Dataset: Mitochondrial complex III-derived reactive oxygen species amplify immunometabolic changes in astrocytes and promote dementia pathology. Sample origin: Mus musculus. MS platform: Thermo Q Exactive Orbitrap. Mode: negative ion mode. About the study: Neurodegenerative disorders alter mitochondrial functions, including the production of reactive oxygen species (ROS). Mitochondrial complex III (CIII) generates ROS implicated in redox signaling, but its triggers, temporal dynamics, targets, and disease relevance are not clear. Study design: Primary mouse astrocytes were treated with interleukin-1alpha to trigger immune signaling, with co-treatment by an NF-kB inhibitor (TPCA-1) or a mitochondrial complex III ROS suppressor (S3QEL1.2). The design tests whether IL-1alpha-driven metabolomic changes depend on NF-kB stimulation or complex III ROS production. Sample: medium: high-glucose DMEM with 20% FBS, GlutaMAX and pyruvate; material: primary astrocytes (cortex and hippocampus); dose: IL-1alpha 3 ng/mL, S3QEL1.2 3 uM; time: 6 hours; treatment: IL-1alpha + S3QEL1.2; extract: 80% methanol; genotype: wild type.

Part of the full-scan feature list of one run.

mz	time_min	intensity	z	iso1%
205.072	11.23	5.5e4	-	-
199.170	11.23	4.3e4	-	-
172.061	11.23	4.0e4	-	-
76.521	11.25	2.8e5	-	-
818.208	11.25	1.6e5	1	29
511.124	11.25	1.3e5	-	-
386.016	11.25	6.0e4	-	-
254.067	11.25	4.2e4	-	-
521.132	11.25	3.5e4	-	-
87.055	11.25	3.2e4	-	-
110.025	11.27	1.0e5	-	-
171.020	11.27	8.9e4	-	-
283.264	11.27	8.7e4	-	-
152.035	11.27	7.2e4	-	-
388.001	11.27	6.5e4	-	-
307.098	11.27	5.9e4	-	-
388.066	11.27	5.0e4	-	-
360.070	11.27	3.8e4	-	-
142.015	11.27	3.3e4	-	-
216.013	11.27	3.3e4	-	-
894.202	11.27	3.0e4	-	-
95.014	11.27	2.9e4	-	-
102.056	11.29	2.6e5	-	-
555.116	11.29	1.9e5	1	26
230.022	11.29	1.6e5	-	-
255.233	11.29	1.6e5	-	-
304.061	11.29	1.1e5	-	-
254.078	11.29	7.4e4	-	-
386.002	11.29	6.4e4	-	-
123.902	11.29	5.9e4	-	-
114.003	11.29	4.8e4	-	-
179.046	11.29	4.4e4	-	-
404.053	11.31	2.7e5	-	-
364.035	11.31	6.7e4	-	-
548.096	11.31	6.7e4	-	-
232.083	11.31	5.1e4	-	-
794.263	11.31	4.6e4	-	-
258.062	11.31	4.1e4	-	-
169.087	11.31	3.0e4	-	-
611.198	11.33	1.9e5	-	-
406.001	11.33	1.2e5	-	-
241.012	11.33	8.8e4	-	-
306.042	11.33	6.8e4	-	-
341.109	11.33	6.2e4	-	-
127.040	11.33	5.8e4	-	-
651.116	11.33	4.8e4	-	-
173.057	11.33	4.4e4	-	-
149.994	11.33	4.0e4	-	-
403.060	11.35	4.0e5	-	-
221.025	11.35	2.0e5	-	-
377.001	11.35	6.7e4	-	-
277.050	11.35	6.3e4	-	-
113.061	11.35	4.5e4	-	-
487.181	11.35	4.5e4	-	-
631.177	11.35	4.2e4	-	-
150.056	11.35	3.9e4	-	-
942.222	11.35	3.9e4	-	-
135.051	11.35	3.4e4	-	-
82.954	11.37	4.4e5	-	-
164.071	11.37	1.6e5	-	-
657.124	11.37	9.3e4	-	-
86.025	11.37	8.9e4	-	-
633.180	11.37	8.9e4	-	-
405.055	11.37	6.9e4	-	-
306.215	11.37	6.3e4	-	-
260.088	11.37	5.1e4	-	-
658.176	11.37	4.5e4	-	-
410.050	11.37	4.1e4	-	-
737.242	11.37	3.9e4	-	-
366.043	11.37	3.8e4	-	-
402.092	11.37	3.2e4	-	-
554.177	11.39	1.4e5	-	-
305.099	11.39	1.1e5	-	-
127.003	11.39	9.4e4	-	-
123.056	11.39	7.8e4	-	-
335.074	11.39	7.7e4	-	-
344.032	11.39	6.9e4	-	-
263.088	11.39	6.6e4	-	-
640.132	11.39	4.6e4	-	-
141.067	11.39	3.7e4	-	-
248.091	11.39	3.6e4	-	-
446.009	11.39	3.6e4	-	-
192.991	11.39	3.6e4	-	-
225.986	11.39	3.6e4	-	-
165.067	11.39	3.4e4	-	-
289.068	11.39	3.3e4	-	-
217.072	11.39	3.3e4	-	-
211.001	11.41	2.9e5	-	-
326.097	11.41	1.5e5	-	-
327.076	11.41	1.2e5	-	-
576.159	11.41	9.9e4	-	-
343.091	11.41	8.3e4	-	-
136.991	11.41	8.0e4	-	-
128.030	11.41	7.9e4	-	-
128.040	11.41	7.5e4	-	-
498.147	11.41	6.4e4	-	-
430.159	11.41	6.1e4	-	-
151.040	11.41	6.0e4	-	-
271.022	11.41	5.5e4	-	-
156.005	11.41	5.1e4	-	-
167.046	11.41	4.8e4	-	-
185.093	11.41	4.3e4	-	-
82.041	11.41	3.6e4	-	-
296.942	11.41	3.3e4	-	-
127.015	11.42	4.1e5	-	-
475.112	11.42	2.0e5	1	14
92.975	11.42	1.6e5	-	-
202.072	11.42	1.4e5	-	-
206.001	11.42	1.2e5	-	-
413.080	11.42	6.5e4	-	-
230.013	11.42	5.5e4	-	-
152.046	11.42	3.9e4	-	-
161.065	11.44	4.1e5	-	-
329.111	11.44	3.4e5	1	14
280.103	11.44	2.8e5	1	15
269.076	11.44	1.8e5	-	-
426.035	11.44	1.6e5	-	-
766.108	11.44	1.1e5	-	-
416.128	11.44	1.1e5	-	-
344.076	11.44	7.9e4	-	-
94.030	11.44	7.5e4	-	-
127.003	11.44	7.2e4	-	-
345.070	11.44	7.2e4	-	-
243.044	11.44	6.6e4	-	-
133.052	11.44	6.0e4	-	-
448.017	11.44	5.7e4	-	-
144.038	11.44	5.4e4	-	-
468.129	11.44	4.1e4	-	-
593.144	11.46	3.5e5	1	31
183.971	11.46	2.9e5	-	-
382.550	11.46	2.9e5	2	30
228.049	11.46	2.2e5	-	-
293.099	11.46	1.9e5	-	-
497.094	11.46	1.9e5	-	-
488.162	11.46	1.5e5	-	-
201.981	11.46	1.4e5	-	-
427.156	11.46	1.2e5	-	-
128.040	11.46	1.2e5	-	-
431.091	11.46	1.2e5	-	-
329.062	11.46	1.1e5	-	-
95.025	11.46	9.1e4	-	-
322.071	11.46	8.9e4	-	-
353.037	11.46	5.8e4	-	-
330.054	11.46	5.6e4	-	-
286.075	11.46	5.4e4	-	-
591.181	11.46	4.4e4	-	-
231.023	11.46	4.3e4	-	-
155.021	11.46	4.2e4	-	-
163.040	11.46	4.1e4	-	-
243.029	11.46	4.0e4	-	-
244.023	11.48	4.0e5	-	-
127.015	11.48	3.8e5	-	-
168.028	11.48	3.4e5	-	-
331.055	11.48	1.7e5	-	-
83.025	11.48	1.3e5	-	-
128.031	11.48	1.1e5	-	-
130.039	11.48	9.2e4	-	-
441.099	11.48	9.2e4	-	-
228.036	11.48	8.7e4	-	-
317.057	11.48	8.2e4	-	-
337.050	11.48	7.5e4	-	-
438.110	11.48	6.0e4	-	-
206.012	11.48	5.1e4	-	-
476.165	11.48	4.0e4	-	-
141.056	11.48	3.8e4	-	-
245.971	11.50	3.5e5	-	-
124.007	11.50	2.8e5	-	-
320.011	11.50	2.1e5	-	-
193.035	11.50	1.8e5	-	-
363.097	11.50	1.7e5	-	-
128.030	11.50	1.0e5	-	-
250.019	11.50	9.8e4	-	-
359.044	11.50	8.1e4	-	-
147.020	11.50	6.2e4	-	-
475.097	11.50	5.9e4	-	-
327.997	11.50	5.8e4	-	-
283.105	11.50	5.6e4	-	-
131.071	11.50	4.5e4	-	-
245.078	11.50	3.8e4	-	-
885.546	11.50	3.7e4	-	-
204.004	11.52	3.6e5	-	-
152.002	11.52	2.0e5	-	-
220.028	11.52	1.8e5	-	-
455.095	11.52	1.4e5	-	-
192.034	11.52	7.5e4	-	-
615.125	11.52	7.2e4	-	-
204.033	11.52	5.8e4	-	-
202.018	11.52	5.3e4	-	-
469.126	11.52	5.1e4	-	-
117.075	11.52	4.5e4	-	-
424.139	11.52	4.0e4	-	-
246.971	11.52	3.4e4	-	-
229.083	11.54	3.8e5	1	13
351.078	11.54	2.3e5	-	-
196.028	11.54	1.4e5	-	-
329.084	11.54	1.2e5	-	-
322.114	11.54	9.3e4	-	-
96.009	11.54	8.3e4	-	-
351.066	11.54	7.3e4	-	-
343.127	11.54	6.9e4	-	-
367.052	11.54	6.6e4	-	-
468.011	11.54	4.5e4	-	-
477.076	11.54	3.9e4	-	-
144.066	11.56	1.9e5	-	-
257.078	11.56	1.9e5	-	-
252.000	11.56	1.0e5	-	-
259.987	11.56	9.5e4	-	-
511.109	11.56	7.4e4	-	-
189.077	11.56	7.1e4	-	-
387.076	11.56	6.8e4	-	-
406.019	11.56	5.8e4	-	-
469.110	11.56	5.5e4	-	-
455.114	11.56	5.4e4	-	-
344.019	11.56	5.4e4	-	-
489.127	11.56	5.2e4	-	-
129.032	11.56	5.0e4	-	-
230.067	11.56	3.6e4	-	-
135.051	11.56	3.6e4	-	-
182.043	11.58	3.7e5	-	-
258.038	11.58	3.5e5	-	-
280.020	11.58	2.1e5	-	-
218.020	11.58	1.4e5	-	-
365.093	11.58	1.1e5	-	-
275.089	11.58	6.5e4	-	-
115.076	11.58	5.8e4	-	-
173.045	11.58	5.8e4	-	-
373.060	11.58	5.7e4	-	-
334.027	11.58	4.3e4	-	-
269.089	11.58	4.1e4	-	-
449.055	11.58	3.9e4	-	-
142.026	11.58	3.0e4	-	-
343.112	11.60	1.4e5	-	-
294.083	11.60	1.3e5	-	-
302.099	11.60	9.7e4	-	-
161.058	11.60	9.3e4	-	-
136.040	11.60	7.7e4	-	-
197.986	11.60	6.3e4	-	-
441.079	11.60	5.9e4	-	-
223.025	11.60	5.7e4	-	-
547.120	11.60	5.4e4	-	-
158.910	11.60	5.1e4	-	-
215.997	11.60	4.5e4	-	-
180.066	11.60	3.8e4	-	-
129.092	11.60	3.5e4	-	-
172.062	11.60	3.2e4	-	-
470.100	11.60	2.9e4	-	-
272.054	11.62	3.9e5	1	9
267.072	11.62	1.8e5	-	-
132.022	11.62	1.6e5	-	-
132.021	11.62	9.4e4	-	-
323.047	11.62	8.8e4	-	-
286.104	11.62	7.6e4	-	-
294.036	11.62	6.6e4	-	-
302.002	11.62	5.3e4	-	-
215.067	11.62	5.2e4	-	-
402.125	11.62	3.9e4	-	-
307.151	11.62	3.8e4	-	-
155.010	11.62	3.7e4	-	-
189.040	11.62	3.3e4	-	-
259.057	11.64	1.3e5	-	-
383.972	11.64	4.9e4	-	-
236.004	11.64	4.8e4	-	-
462.033	11.64	3.8e4	-	-
461.096	11.66	7.4e4	-	-
577.232	11.66	5.3e4	3	62
271.105	11.66	5.2e4	-	-
456.085	11.66	4.5e4	-	-
326.907	11.66	4.2e4	-	-
399.979	11.66	3.4e4	-	-
251.989	11.68	2.9e5	-	-
440.050	11.68	9.0e4	-	-
239.017	11.68	7.9e4	-	-
483.078	11.68	7.0e4	-	-
265.067	11.68	6.7e4	-	-
100.934	11.68	4.3e4	-	-
136.049	11.68	4.2e4	-	-
266.005	11.70	3.7e5	-	-
231.955	11.70	1.4e5	-	-
217.083	11.70	1.4e5	-	-
143.976	11.70	1.2e5	-	-
301.052	11.70	8.1e4	-	-
303.023	11.70	7.8e4	-	-
418.069	11.70	7.5e4	-	-
421.024	11.70	7.3e4	-	-
115.921	11.70	6.3e4	-	-
315.096	11.70	6.2e4	-	-
282.944	11.70	6.1e4	-	-
442.069	11.70	5.6e4	-	-
866.352	11.70	5.4e4	-	-
250.995	11.70	3.8e4	-	-
331.013	11.70	3.5e4	-	-
296.086	11.70	3.4e4	-	-
344.917	11.70	3.3e4	-	-
132.034	11.72	4.2e5	1	8
78.959	11.72	2.8e5	-	-
266.940	11.72	2.8e5	-	-
189.989	11.72	2.1e5	-	-
154.012	11.72	1.7e5	-	-
214.033	11.72	1.4e5	-	-
99.045	11.72	1.4e5	-	-
210.910	11.72	1.3e5	-	-
131.991	11.72	1.2e5	-	-
230.007	11.72	1.2e5	-	-
309.032	11.72	9.3e4	-	-
191.986	11.72	8.4e4	-	-
214.021	11.72	7.6e4	-	-
222.978	11.72	6.1e4	-	-
208.962	11.72	6.0e4	-	-
407.011	11.72	5.5e4	-	-
217.008	11.72	5.0e4	-	-
216.013	11.72	4.0e4	-	-
309.019	11.72	3.5e4	-	-
230.944	11.72	3.3e4	-	-
267.939	11.72	3.0e4	-	-
305.995	11.74	1.3e5	-	-
428.057	11.74	1.3e5	-	-
94.981	11.74	1.1e5	-	-
272.883	11.74	8.6e4	-	-
378.026	11.74	3.4e4	-	-
145.051	11.77	2.5e5	-	-
248.077	11.77	1.7e5	-	-
580.122	11.77	1.5e5	1	28
131.989	11.77	1.1e5	-	-
213.017	11.77	8.6e4	-	-
101.061	11.77	5.2e4	-	-
132.048	11.77	4.7e4	-	-
380.077	11.77	4.0e4	-	-
158.910	11.77	3.8e4	-	-
132.052	11.77	3.5e4	-	-
602.103	11.77	3.4e4	-	-
330.066	11.77	3.2e4	-	-
185.057	11.79	1.9e5	-	-
243.062	11.79	1.9e5	-	-
317.060	11.79	1.7e5	-	-
236.015	11.79	1.0e5	-	-
211.971	11.79	6.6e4	-	-
390.071	11.79	5.2e4	-	-
287.987	11.79	4.4e4	-	-
168.944	11.79	4.2e4	-	-
121.041	11.79	3.9e4	-	-
248.043	11.79	3.5e4	-	-
157.050	11.81	1.4e5	-	-
179.046	11.81	9.3e4	-	-
156.001	11.81	8.1e4	-	-
257.176	11.81	7.5e4	-	-
330.997	11.81	7.1e4	-	-
192.988	11.81	5.3e4	-	-
169.062	11.81	5.3e4	-	-
150.020	11.81	3.2e4	-	-
165.019	11.83	4.1e5	1	9
195.906	11.83	1.6e5	-	-
355.041	11.83	9.8e4	-	-
246.062	11.83	8.5e4	-	-
225.049	11.83	6.6e4	-	-
458.068	11.83	6.0e4	-	-
449.092	11.83	5.5e4	-	-
547.083	11.83	5.0e4	-	-
193.017	11.83	4.7e4	-	-
205.072	11.83	4.6e4	-	-
372.963	11.83	4.4e4	-	-
227.015	11.83	4.2e4	-	-
121.029	11.85	3.8e5	-	-
343.991	11.85	3.5e5	1	16
132.026	11.85	2.9e5	-	-
132.041	11.85	2.8e5	-	-
179.014	11.85	1.6e5	-	-
342.995	11.85	1.1e5	-	-
295.031	11.85	1.1e5	-	-
170.833	11.85	7.0e4	-	-
192.911	11.85	6.8e4	-	-
89.036	11.85	6.2e4	-	-
436.038	11.85	6.1e4	-	-
436.086	11.85	5.6e4	-	-
392.997	11.85	5.3e4	-	-
347.071	11.85	4.9e4	-	-
168.836	11.85	4.4e4	-	-
208.028	11.85	4.2e4	-	-
292.052	11.85	4.2e4	-	-
78.959	11.87	4.0e5	-	-
265.018	11.87	3.2e5	-	-
239.067	11.87	1.9e5	-	-
204.051	11.87	1.8e5	-	-
184.022	11.87	1.3e5	-	-
191.056	11.87	1.1e5	-	-
115.015	11.87	9.0e4	-	-
333.075	11.87	8.8e4	-	-
281.999	11.87	6.6e4	-	-
163.038	11.87	5.9e4	-	-
242.985	11.87	5.6e4	-	-
224.067	11.87	4.6e4	-	-
382.100	11.89	2.6e5	1	18
208.934	11.89	2.5e5	-	-
116.972	11.89	1.6e5	-	-
170.997	11.89	1.1e5	-	-
325.042	11.89	1.0e5	-	-
239.061	11.89	8.1e4	-	-
100.040	11.89	6.8e4	-	-
127.003	11.89	6.4e4	-	-
260.017	11.89	6.3e4	-	-
219.999	11.89	6.3e4	-	-
